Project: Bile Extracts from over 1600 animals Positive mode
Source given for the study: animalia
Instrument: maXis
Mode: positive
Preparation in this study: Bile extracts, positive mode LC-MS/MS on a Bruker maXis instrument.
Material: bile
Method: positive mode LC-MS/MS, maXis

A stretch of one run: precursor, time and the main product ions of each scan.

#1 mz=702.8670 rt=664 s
m=158.966 i=29; m=226.952 i=100; m=228.960 i=3; m=294.938 i=5; m=303.081 i=11; m=362.925 i=6; m=430.913 i=5

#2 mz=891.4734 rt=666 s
m=135.004 i=4; m=158.965 i=50; m=200.952 i=7; m=226.952 i=100; m=227.954 i=4; m=270.956 i=5; m=294.942 i=4; m=303.078 i=6; m=362.928 i=11; m=539.304 i=3; m=540.883 i=4; m=620.532 i=4; m=824.615 i=3; m=824.674 i=3

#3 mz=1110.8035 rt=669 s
m=158.967 i=16; m=226.954 i=100; m=270.979 i=18; m=294.941 i=22; m=362.928 i=44; m=430.917 i=91; m=498.902 i=40; m=499.907 i=8; m=566.891 i=25; m=573.148 i=6; m=634.884 i=33; m=702.735 i=7; m=702.883 i=11; m=770.845 i=8

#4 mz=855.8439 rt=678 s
m=158.966 i=15; m=200.953 i=7; m=226.947 i=69; m=243.944 i=22; m=245.062 i=7; m=270.977 i=12; m=294.952 i=10; m=303.085 i=100; m=304.081 i=17; m=312.039 i=7; m=362.918 i=14; m=430.909 i=9; m=447.895 i=8; m=853.554 i=18

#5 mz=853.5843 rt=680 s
m=158.970 i=12; m=162.053 i=3; m=226.951 i=39; m=243.949 i=4; m=303.085 i=100; m=304.091 i=13; m=311.926 i=4; m=312.044 i=4; m=362.935 i=5; m=363.927 i=5; m=379.919 i=5; m=447.910 i=4; m=551.496 i=4; m=597.343 i=4

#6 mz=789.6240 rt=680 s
m=158.962 i=17; m=176.070 i=11; m=200.949 i=14; m=211.079 i=12; m=211.096 i=14; m=216.934 i=10; m=226.953 i=100; m=243.944 i=23; m=270.978 i=17; m=294.950 i=13; m=312.052 i=10; m=430.915 i=10; m=787.601 i=30; m=789.629 i=47

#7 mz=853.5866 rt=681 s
m=135.010 i=6; m=158.966 i=12; m=200.952 i=6; m=226.953 i=37; m=243.945 i=10; m=270.980 i=6; m=294.941 i=10; m=303.087 i=100; m=304.088 i=16; m=312.981 i=6; m=362.934 i=9; m=379.919 i=9; m=447.911 i=8; m=853.593 i=22

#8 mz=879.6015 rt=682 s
m=158.961 i=6; m=200.954 i=17; m=226.951 i=16; m=270.980 i=21; m=303.038 i=11; m=303.085 i=100; m=304.084 i=11; m=336.930 i=12; m=404.909 i=8; m=406.952 i=5; m=430.912 i=5; m=472.904 i=5; m=623.369 i=5; m=811.615 i=5

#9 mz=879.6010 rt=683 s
m=135.006 i=11; m=200.957 i=19; m=226.954 i=34; m=269.989 i=7; m=270.980 i=24; m=303.082 i=100; m=304.091 i=16; m=336.926 i=15; m=362.929 i=7; m=404.914 i=11; m=406.954 i=6; m=430.914 i=7; m=474.935 i=16; m=879.604 i=17

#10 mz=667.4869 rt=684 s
m=122.994 i=5; m=158.018 i=6; m=158.961 i=25; m=159.970 i=6; m=162.055 i=6; m=226.951 i=100; m=227.944 i=5; m=258.903 i=5; m=294.940 i=14; m=303.082 i=15; m=311.303 i=14; m=329.239 i=6; m=362.930 i=12; m=667.477 i=37

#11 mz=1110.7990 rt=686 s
m=135.003 i=9; m=158.962 i=13; m=226.950 i=96; m=270.982 i=12; m=294.942 i=19; m=362.927 i=60; m=430.860 i=20; m=430.915 i=100; m=431.915 i=11; m=498.900 i=52; m=566.883 i=43; m=634.869 i=17; m=702.873 i=23; m=770.858 i=12

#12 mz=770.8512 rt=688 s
m=158.966 i=14; m=226.952 i=100; m=227.956 i=5; m=294.936 i=7; m=362.927 i=14; m=430.889 i=5; m=430.914 i=7
